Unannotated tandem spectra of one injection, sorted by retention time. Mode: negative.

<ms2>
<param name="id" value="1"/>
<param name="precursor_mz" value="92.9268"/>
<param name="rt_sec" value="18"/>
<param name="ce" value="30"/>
<mz_array>60.1202 63.7879 92.9268</mz_array>
<intensity_array>134 131 999</intensity_array>
</ms2>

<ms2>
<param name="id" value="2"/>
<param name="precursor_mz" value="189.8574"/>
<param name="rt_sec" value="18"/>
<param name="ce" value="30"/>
<mz_array>61.9870 101.9507 143.8642 161.8749 189.8578</mz_array>
<intensity_array>172 24 999 470 145</intensity_array>
</ms2>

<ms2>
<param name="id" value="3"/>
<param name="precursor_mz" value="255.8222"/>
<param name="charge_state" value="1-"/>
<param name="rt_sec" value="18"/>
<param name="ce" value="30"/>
<mz_array>217.8486 219.8452 255.8228</mz_array>
<intensity_array>25 999 49</intensity_array>
</ms2>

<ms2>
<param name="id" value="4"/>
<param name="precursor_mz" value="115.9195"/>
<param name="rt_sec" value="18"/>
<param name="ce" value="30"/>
<mz_array>115.9194 116.0248</mz_array>
<intensity_array>267 999</intensity_array>
</ms2>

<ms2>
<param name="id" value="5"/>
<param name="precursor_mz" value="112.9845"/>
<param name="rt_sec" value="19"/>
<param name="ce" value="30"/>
<mz_array>61.1577 68.9944 73.5844 74.9014</mz_array>
<intensity_array>934 999 874 771</intensity_array>
</ms2>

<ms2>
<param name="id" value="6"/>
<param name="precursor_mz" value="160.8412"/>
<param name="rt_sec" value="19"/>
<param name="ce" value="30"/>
<mz_array>73.0283 160.8412</mz_array>
<intensity_array>14 999</intensity_array>
</ms2>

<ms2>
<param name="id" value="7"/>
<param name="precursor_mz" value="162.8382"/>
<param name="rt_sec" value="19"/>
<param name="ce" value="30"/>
<mz_array>61.9870 162.8382</mz_array>
<intensity_array>165 999</intensity_array>
</ms2>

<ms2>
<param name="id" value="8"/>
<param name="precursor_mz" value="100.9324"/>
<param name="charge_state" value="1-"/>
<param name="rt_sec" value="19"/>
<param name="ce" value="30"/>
<mz_array>99.9246 100.9034 100.9324 100.9597</mz_array>
<intensity_array>585 60 999 56</intensity_array>
</ms2>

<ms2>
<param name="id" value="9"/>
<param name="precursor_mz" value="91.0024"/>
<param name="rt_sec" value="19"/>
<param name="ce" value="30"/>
<mz_array>71.8430</mz_array>
<intensity_array>999</intensity_array>
</ms2>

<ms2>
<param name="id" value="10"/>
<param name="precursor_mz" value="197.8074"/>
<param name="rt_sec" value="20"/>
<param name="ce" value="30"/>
<mz_array>61.9870 123.9008 141.9119 153.8990 160.8413 162.8383 197.8074</mz_array>
<intensity_array>46 21 31 45 311 808 999</intensity_array>
</ms2>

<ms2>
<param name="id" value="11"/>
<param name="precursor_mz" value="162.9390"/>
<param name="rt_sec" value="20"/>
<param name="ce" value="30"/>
<mz_array>61.9870</mz_array>
<intensity_array>999</intensity_array>
</ms2>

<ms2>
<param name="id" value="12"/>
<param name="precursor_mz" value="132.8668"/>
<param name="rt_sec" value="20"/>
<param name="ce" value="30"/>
<mz_array>61.8890 71.0125 115.0025 132.8668</mz_array>
<intensity_array>9 23 50 999</intensity_array>
</ms2>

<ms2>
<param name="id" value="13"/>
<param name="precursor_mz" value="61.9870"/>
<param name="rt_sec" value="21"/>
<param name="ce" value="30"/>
<mz_array>61.9870</mz_array>
<intensity_array>999</intensity_array>
</ms2>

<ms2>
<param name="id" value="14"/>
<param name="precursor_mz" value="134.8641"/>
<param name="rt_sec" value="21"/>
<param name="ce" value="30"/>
<mz_array>58.4306 61.7795 97.0883 134.8643</mz_array>
<intensity_array>10 11 10 999</intensity_array>
</ms2>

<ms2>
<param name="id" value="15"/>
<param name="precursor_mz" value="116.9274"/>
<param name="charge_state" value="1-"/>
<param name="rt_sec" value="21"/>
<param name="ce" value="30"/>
<mz_array>73.0283 99.9245 112.1243 116.9274</mz_array>
<intensity_array>79 185 19 999</intensity_array>
</ms2>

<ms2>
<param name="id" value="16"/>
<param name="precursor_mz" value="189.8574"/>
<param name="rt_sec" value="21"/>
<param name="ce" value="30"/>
<mz_array>61.9870 101.9506 143.8642 161.8749 189.8575</mz_array>
<intensity_array>196 24 999 511 155</intensity_array>
</ms2>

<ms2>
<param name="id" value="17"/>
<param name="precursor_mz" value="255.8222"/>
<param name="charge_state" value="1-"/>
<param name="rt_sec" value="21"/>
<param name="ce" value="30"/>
<mz_array>217.8495 219.8452 255.8219</mz_array>
<intensity_array>21 999 42</intensity_array>
</ms2>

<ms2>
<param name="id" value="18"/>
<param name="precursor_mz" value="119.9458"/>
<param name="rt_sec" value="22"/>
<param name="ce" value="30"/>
<mz_array>61.9870 115.4216</mz_array>
<intensity_array>999 32</intensity_array>
</ms2>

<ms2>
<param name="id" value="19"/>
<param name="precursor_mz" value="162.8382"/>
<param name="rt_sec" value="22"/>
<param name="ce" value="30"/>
<mz_array>61.9870 162.8383</mz_array>
<intensity_array>191 999</intensity_array>
</ms2>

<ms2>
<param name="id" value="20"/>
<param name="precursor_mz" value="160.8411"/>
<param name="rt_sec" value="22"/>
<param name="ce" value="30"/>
<mz_array>73.0282 160.8413</mz_array>
<intensity_array>11 999</intensity_array>
</ms2>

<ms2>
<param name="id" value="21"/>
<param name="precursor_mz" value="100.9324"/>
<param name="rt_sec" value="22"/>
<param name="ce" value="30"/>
<mz_array>59.0126 64.9523 73.0282 100.9324</mz_array>
<intensity_array>31 24 33 999</intensity_array>
</ms2>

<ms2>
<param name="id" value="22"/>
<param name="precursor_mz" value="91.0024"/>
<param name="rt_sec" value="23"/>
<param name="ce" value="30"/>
<mz_array>60.9540 66.7992 66.8725 76.6044 79.9431</mz_array>
<intensity_array>801 737 967 999 886</intensity_array>
</ms2>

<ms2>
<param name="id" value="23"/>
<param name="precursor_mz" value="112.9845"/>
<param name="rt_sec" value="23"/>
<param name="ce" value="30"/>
<mz_array>62.3834 68.9946 74.7596 86.2362</mz_array>
<intensity_array>862 999 971 955</intensity_array>
</ms2>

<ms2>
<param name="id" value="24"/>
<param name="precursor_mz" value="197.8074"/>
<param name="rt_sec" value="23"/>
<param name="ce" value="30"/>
<mz_array>61.9870 141.9117 153.8993 160.8413 162.8383 197.8075</mz_array>
<intensity_array>41 33 48 349 909 999</intensity_array>
</ms2>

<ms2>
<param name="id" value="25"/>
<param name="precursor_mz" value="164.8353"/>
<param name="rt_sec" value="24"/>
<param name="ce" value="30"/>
<mz_array>61.9870 75.0076 85.1106 121.0283 164.8354</mz_array>
<intensity_array>44 9 6 50 999</intensity_array>
</ms2>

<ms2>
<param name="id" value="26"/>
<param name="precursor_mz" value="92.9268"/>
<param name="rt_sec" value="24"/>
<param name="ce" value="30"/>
<mz_array>59.3306 92.9268</mz_array>
<intensity_array>112 999</intensity_array>
</ms2>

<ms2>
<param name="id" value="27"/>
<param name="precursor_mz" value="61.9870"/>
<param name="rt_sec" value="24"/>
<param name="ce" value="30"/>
<mz_array>61.9870</mz_array>
<intensity_array>999</intensity_array>
</ms2>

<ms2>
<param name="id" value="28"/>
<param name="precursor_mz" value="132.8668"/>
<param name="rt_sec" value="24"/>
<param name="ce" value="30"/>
<mz_array>56.0670 71.0128 115.0024 119.9286 132.8668</mz_array>
<intensity_array>15 11 45 12 999</intensity_array>
</ms2>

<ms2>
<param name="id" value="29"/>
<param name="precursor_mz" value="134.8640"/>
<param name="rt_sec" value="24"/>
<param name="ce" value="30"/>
<mz_array>107.9846 128.9117 131.1159 134.8643</mz_array>
<intensity_array>11 10 11 999</intensity_array>
</ms2>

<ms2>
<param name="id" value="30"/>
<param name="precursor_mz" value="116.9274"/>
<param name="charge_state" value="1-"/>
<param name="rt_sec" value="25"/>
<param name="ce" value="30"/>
<mz_array>73.0281 99.9245 116.9274</mz_array>
<intensity_array>42 177 999</intensity_array>
</ms2>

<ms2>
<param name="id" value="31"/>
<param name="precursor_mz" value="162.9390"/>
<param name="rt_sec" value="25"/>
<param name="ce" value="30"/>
<mz_array>61.9870</mz_array>
<intensity_array>999</intensity_array>
</ms2>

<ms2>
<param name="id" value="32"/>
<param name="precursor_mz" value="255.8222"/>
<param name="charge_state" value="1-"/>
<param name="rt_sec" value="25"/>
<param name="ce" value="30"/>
<mz_array>219.8451 255.8222</mz_array>
<intensity_array>999 43</intensity_array>
</ms2>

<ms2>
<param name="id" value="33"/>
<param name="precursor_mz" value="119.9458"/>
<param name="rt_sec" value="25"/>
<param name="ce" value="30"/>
<mz_array>53.3630 61.9870 75.6045 107.7154 110.8228 116.9655 117.7492</mz_array>
<intensity_array>27 999 31 27 27 26 23</intensity_array>
</ms2>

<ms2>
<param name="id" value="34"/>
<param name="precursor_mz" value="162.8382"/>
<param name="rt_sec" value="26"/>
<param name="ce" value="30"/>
<mz_array>61.9870 162.8383</mz_array>
<intensity_array>238 999</intensity_array>
</ms2>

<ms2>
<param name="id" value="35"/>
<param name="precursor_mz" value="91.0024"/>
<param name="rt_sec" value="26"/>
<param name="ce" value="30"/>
<mz_array>50.0318 55.9067 56.9640 63.8956 64.9953 64.9994 65.0104 65.9066 68.9606 70.0285 72.0842 78.8998 80.0370 80.0766 80.9930 81.0867 83.0289 85.0937</mz_array>
<intensity_array>681 700 718 976 906 916 716 701 762 768 883 711 722 870 999 765 744 816</intensity_array>
</ms2>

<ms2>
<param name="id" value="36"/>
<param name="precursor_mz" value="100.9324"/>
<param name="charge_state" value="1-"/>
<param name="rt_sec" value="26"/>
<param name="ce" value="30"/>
<mz_array>73.0285 75.9361 94.9378 100.9324</mz_array>
<intensity_array>19 15 14 999</intensity_array>
</ms2>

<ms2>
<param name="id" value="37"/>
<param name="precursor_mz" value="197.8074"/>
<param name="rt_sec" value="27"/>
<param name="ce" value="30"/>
<mz_array>61.9869 141.9113 153.8993 160.8412 162.8382 197.8074</mz_array>
<intensity_array>32 30 28 318 840 999</intensity_array>
</ms2>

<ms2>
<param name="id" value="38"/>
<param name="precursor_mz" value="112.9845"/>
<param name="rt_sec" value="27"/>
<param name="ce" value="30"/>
<mz_array>57.8874 68.9946 84.7191 91.5104 98.9290 109.7692</mz_array>
<intensity_array>999 920 968 867 888 817</intensity_array>
</ms2>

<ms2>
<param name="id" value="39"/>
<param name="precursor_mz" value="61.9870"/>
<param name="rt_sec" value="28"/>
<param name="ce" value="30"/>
<mz_array>61.9870</mz_array>
<intensity_array>999</intensity_array>
</ms2>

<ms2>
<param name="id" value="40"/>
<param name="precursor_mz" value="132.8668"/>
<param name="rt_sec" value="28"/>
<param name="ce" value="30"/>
<mz_array>62.1888 71.0126 115.0029 132.8668</mz_array>
<intensity_array>14 23 21 999</intensity_array>
</ms2>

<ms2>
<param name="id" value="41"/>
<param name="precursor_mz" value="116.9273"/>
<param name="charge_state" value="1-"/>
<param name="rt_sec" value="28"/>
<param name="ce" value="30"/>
<mz_array>73.0281 99.9246 116.9274</mz_array>
<intensity_array>32 181 999</intensity_array>
</ms2>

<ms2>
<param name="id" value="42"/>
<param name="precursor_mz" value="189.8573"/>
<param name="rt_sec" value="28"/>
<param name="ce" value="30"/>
<mz_array>61.9870 101.9505 143.8642 161.8748 189.8579</mz_array>
<intensity_array>206 31 999 467 121</intensity_array>
</ms2>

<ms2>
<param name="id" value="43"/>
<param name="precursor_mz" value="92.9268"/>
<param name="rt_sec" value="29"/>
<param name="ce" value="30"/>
<mz_array>60.0550 61.3927 61.9545 82.5118 92.9269</mz_array>
<intensity_array>121 114 129 114 999</intensity_array>
</ms2>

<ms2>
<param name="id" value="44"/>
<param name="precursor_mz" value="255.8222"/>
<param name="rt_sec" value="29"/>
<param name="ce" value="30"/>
<mz_array>219.8451 255.8213</mz_array>
<intensity_array>999 30</intensity_array>
</ms2>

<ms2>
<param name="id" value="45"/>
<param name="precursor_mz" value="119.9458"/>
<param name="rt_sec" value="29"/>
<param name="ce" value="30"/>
<mz_array>61.9870 95.0021 105.0330</mz_array>
<intensity_array>999 23 23</intensity_array>
</ms2>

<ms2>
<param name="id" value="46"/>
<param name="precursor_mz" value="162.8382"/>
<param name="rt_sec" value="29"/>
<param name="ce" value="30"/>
<mz_array>61.9870 162.8383</mz_array>
<intensity_array>276 999</intensity_array>
</ms2>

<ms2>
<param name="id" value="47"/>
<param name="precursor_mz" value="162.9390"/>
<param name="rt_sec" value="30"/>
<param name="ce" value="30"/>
<mz_array>61.9870</mz_array>
<intensity_array>999</intensity_array>
</ms2>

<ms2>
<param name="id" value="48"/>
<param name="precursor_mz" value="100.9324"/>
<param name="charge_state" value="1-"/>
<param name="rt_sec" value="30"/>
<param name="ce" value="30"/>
<mz_array>54.9128 100.9323</mz_array>
<intensity_array>11 999</intensity_array>
</ms2>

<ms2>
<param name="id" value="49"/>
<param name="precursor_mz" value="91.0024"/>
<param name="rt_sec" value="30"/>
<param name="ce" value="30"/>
<mz_array>63.7712 64.1567</mz_array>
<intensity_array>999 863</intensity_array>
</ms2>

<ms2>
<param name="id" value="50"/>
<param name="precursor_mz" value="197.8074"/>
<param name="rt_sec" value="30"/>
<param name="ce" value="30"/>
<mz_array>61.9870 141.9115 153.8987 160.8413 162.8383 197.8075</mz_array>
<intensity_array>38 29 29 353 924 999</intensity_array>
</ms2>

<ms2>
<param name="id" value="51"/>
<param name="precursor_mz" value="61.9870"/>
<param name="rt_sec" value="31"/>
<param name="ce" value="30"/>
<mz_array>61.9870</mz_array>
<intensity_array>999</intensity_array>
</ms2>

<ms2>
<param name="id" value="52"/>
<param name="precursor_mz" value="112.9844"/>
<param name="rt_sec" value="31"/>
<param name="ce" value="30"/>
<mz_array>73.7719 86.0265 92.6726</mz_array>
<intensity_array>947 997 999</intensity_array>
</ms2>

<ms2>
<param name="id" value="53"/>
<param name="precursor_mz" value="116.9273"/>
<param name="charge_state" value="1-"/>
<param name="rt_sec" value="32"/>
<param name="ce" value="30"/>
<mz_array>73.0283 99.9245 116.9274</mz_array>
<intensity_array>12 174 999</intensity_array>
</ms2>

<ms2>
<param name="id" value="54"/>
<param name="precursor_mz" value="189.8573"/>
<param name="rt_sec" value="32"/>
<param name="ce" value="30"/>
<mz_array>61.9870 101.9506 143.8642 161.8748 189.8577</mz_array>
<intensity_array>175 34 999 502 145</intensity_array>
</ms2>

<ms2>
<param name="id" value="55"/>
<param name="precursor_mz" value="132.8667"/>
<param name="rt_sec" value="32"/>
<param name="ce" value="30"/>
<mz_array>54.9579 71.0124 81.9851 115.0026 132.8668</mz_array>
<intensity_array>13 34 18 73 999</intensity_array>
</ms2>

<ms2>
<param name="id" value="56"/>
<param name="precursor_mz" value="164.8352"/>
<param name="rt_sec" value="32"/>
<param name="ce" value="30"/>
<mz_array>61.9869 67.0886 121.0281 143.0611 164.8354</mz_array>
<intensity_array>60 8 73 9 999</intensity_array>
</ms2>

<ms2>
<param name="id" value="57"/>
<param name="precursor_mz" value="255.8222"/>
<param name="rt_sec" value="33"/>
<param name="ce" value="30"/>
<mz_array>217.8502 219.8451 255.8224</mz_array>
<intensity_array>21 999 42</intensity_array>
</ms2>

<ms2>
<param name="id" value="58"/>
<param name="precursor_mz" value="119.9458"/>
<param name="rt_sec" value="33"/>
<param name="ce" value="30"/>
<mz_array>61.9871 116.9268</mz_array>
<intensity_array>999 36</intensity_array>
</ms2>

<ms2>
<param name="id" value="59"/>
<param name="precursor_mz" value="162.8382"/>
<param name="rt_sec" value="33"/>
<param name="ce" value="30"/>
<mz_array>61.9870 162.8383</mz_array>
<intensity_array>310 999</intensity_array>
</ms2>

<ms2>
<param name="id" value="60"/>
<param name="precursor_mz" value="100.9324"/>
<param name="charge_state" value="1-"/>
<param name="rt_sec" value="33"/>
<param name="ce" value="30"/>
<mz_array>73.0282 100.9324</mz_array>
<intensity_array>21 999</intensity_array>
</ms2>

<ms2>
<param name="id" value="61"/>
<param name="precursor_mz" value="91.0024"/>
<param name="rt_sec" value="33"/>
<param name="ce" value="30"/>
<mz_array>59.6623 63.8004 74.6703 83.3804</mz_array>
<intensity_array>755 917 999 886</intensity_array>
</ms2>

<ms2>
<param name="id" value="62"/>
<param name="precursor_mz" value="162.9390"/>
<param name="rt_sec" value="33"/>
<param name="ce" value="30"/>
<mz_array>61.9870</mz_array>
<intensity_array>999</intensity_array>
</ms2>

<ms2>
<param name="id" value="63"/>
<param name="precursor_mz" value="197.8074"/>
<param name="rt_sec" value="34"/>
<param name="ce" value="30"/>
<mz_array>61.9869 141.9120 153.8991 160.8412 162.8382 197.8074</mz_array>
<intensity_array>31 30 26 364 999 967</intensity_array>
</ms2>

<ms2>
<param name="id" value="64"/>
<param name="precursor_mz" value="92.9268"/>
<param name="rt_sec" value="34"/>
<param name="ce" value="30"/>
<mz_array>84.4770 89.5524 92.9269</mz_array>
<intensity_array>146 133 999</intensity_array>
</ms2>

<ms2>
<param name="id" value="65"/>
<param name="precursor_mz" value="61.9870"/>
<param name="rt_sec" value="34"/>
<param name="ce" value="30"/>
<mz_array>61.9870</mz_array>
<intensity_array>999</intensity_array>
</ms2>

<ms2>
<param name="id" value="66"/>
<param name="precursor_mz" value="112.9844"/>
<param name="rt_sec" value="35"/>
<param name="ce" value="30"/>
<mz_array>50.9906 56.0333 60.9750 61.0738 61.9104 62.0725 73.0378 78.9248 85.0951</mz_array>
<intensity_array>801 609 720 680 855 793 999 804 934</intensity_array>
</ms2>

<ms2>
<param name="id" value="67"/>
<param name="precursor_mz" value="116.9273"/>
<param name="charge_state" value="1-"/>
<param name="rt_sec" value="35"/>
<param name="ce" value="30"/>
<mz_array>73.0282 99.9245 116.9274</mz_array>
<intensity_array>30 178 999</intensity_array>
</ms2>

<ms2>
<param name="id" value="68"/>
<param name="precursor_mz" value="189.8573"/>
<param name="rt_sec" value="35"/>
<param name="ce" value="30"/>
<mz_array>61.9871 101.9508 143.8643 161.8750 189.8575</mz_array>
<intensity_array>207 36 999 436 156</intensity_array>
</ms2>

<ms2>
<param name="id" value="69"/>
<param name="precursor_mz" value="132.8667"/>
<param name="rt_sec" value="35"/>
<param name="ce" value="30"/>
<mz_array>71.0126 76.9029 115.0026 132.8668</mz_array>
<intensity_array>27 12 33 999</intensity_array>
</ms2>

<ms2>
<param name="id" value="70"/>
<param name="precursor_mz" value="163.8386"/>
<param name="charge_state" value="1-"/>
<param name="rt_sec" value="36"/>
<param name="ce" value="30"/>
<mz_array>53.9326 61.9870 87.0077 121.0288</mz_array>
<intensity_array>110 999 170 848</intensity_array>
</ms2>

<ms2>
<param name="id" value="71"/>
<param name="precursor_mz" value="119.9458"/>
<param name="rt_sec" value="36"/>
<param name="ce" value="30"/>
<mz_array>55.8729 59.8830 61.4423 61.9870 69.9619</mz_array>
<intensity_array>27 24 29 999 26</intensity_array>
</ms2>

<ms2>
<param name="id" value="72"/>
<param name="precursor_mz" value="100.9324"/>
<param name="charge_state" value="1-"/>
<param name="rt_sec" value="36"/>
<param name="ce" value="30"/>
<mz_array>73.0283 83.9730 100.9324</mz_array>
<intensity_array>19 11 999</intensity_array>
</ms2>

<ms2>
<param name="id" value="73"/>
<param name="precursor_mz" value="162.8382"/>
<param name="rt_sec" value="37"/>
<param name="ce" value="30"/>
<mz_array>61.9870 162.8383</mz_array>
<intensity_array>328 999</intensity_array>
</ms2>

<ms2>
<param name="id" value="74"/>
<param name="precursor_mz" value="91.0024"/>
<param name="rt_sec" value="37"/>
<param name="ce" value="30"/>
<mz_array>59.8493 82.0086</mz_array>
<intensity_array>999 864</intensity_array>
</ms2>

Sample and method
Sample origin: Arabidopsis thaliana
Mass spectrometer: Thermo Q Exactive HF hybrid Orbitrap
Preparation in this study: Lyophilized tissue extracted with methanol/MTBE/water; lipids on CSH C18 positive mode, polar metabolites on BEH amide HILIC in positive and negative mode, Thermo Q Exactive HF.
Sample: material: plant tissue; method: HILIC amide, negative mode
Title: Arabidopsis Nit1 knockout metabolomics
